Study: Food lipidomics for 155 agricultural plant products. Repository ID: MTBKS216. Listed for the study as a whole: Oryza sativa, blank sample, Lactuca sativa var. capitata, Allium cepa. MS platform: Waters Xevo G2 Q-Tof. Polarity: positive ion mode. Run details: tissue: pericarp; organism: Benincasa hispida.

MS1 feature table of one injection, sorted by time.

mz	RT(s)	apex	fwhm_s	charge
203.053	14	1.1e4	6	-
425.085	15	6.6e3	5	-
138.055	15	4.3e3	4	-
205.049	15	1.8e3	4	-
291.048	16	2.3e4	5	1
219.027	16	1.3e4	5	1
180.087	16	3.7e3	5	1
145.050	16	3.0e3	5	1
127.040	16	2.7e3	5	1
241.071	16	2.0e3	3	-
259.022	17	9.8e3	4	1
305.062	17	5.1e3	4	-
132.103	17	3.8e3	5	-
166.087	17	2.6e3	5	-
188.072	17	2.0e3	5	-
243.049	17	2.0e3	4	-
275.074	18	5.1e3	6	1
189.040	18	3.6e3	6	-
159.077	18	2.8e3	6	-
263.016	18	2.6e3	6	-
238.092	18	2.6e3	6	-
217.071	18	2.3e3	4	-
188.070	18	1.9e3	6	-
175.119	19	9.4e3	4	-
214.059	19	2.7e3	3	-
176.107	19	1.6e3	4	-
391.173	19	1.4e3	3	-
130.050	19	1.9e3	6	-
147.077	19	1.5e3	5	-
202.123	20	4.8e3	4	1
225.141	22	2.7e3	4	-
225.196	39	2.5e3	8	-
269.200	47	4.7e3	13	-
227.066	47	2.3e3	9	1
267.185	49	2.9e4	7	-
268.191	49	1.1e4	7	-
227.064	50	2.1e3	9	-
293.209	53	1.9e3	4	-
171.149	56	1.4e3	2	-
293.212	57	2.0e3	9	-
